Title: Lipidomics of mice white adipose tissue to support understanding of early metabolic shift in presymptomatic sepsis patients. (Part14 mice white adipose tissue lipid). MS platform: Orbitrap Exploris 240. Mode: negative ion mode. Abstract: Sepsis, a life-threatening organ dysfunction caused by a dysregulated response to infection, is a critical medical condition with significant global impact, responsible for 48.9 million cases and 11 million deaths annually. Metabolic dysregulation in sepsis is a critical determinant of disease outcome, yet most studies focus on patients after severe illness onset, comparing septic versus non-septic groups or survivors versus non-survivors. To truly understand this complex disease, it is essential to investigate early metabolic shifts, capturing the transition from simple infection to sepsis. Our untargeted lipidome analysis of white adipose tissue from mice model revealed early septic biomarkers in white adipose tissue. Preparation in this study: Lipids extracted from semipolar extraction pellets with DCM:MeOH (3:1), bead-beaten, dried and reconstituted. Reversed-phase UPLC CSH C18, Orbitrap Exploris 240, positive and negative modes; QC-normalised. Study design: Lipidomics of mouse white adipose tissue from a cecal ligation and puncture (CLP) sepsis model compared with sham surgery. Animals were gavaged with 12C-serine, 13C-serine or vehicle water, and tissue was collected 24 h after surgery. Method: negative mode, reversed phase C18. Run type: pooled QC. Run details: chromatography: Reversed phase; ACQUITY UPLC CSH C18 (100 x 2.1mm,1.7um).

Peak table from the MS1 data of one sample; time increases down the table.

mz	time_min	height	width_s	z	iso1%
684.154	2.95	1.0e6	5	1	42
769.995	2.95	7.7e5	8	1	52
738.080	2.95	5.8e5	8	-	-
1295.274	2.95	4.9e5	6	-	-
699.049	2.97	4.7e5	8	-	-
797.027	2.97	3.3e5	3	-	-
655.068	2.98	3.4e6	6	1	61
749.043	2.98	7.8e5	9	-	-
701.074	2.98	7.3e5	5	1	44
822.064	2.98	4.5e5	5	-	-
767.153	2.99	5.5e5	6	-	-
742.052	2.99	5.3e5	4	-	-
520.139	3.00	6.6e5	3	-	-
992.421	3.00	3.7e5	3	-	-
783.093	3.00	3.4e5	5	-	-
954.281	3.01	1.6e6	6	1	72
964.310	3.01	1.4e6	3	1	63
935.357	3.01	1.1e6	5	1	65
518.142	3.01	5.8e5	4	1	21
1174.545	3.01	4.3e5	4	-	-
505.051	3.02	3.7e6	5	1	39
492.194	3.02	3.5e6	3	1	29
791.123	3.02	2.3e6	4	1	69
502.223	3.02	1.7e6	3	1	37
473.270	3.02	1.1e6	3	1	26
631.078	3.02	9.6e5	8	1	56
650.126	3.02	7.5e5	10	1	27
445.275	3.02	5.3e5	3	-	-
393.278	3.02	4.7e5	3	-	-
486.160	3.02	3.8e5	3	-	-
672.149	3.02	3.6e5	5	1	51
795.115	3.02	3.5e5	6	-	-
325.184	3.03	1.7e6	5	-	-
421.226	3.03	1.0e6	5	-	-
476.085	3.03	6.5e5	4	1	17
1145.590	3.03	6.4e5	3	1	92
219.845	3.03	5.5e5	4	-	-
288.937	3.03	5.1e5	8	-	-
467.190	3.03	4.6e5	4	-	-
265.148	3.03	4.5e5	5	-	-
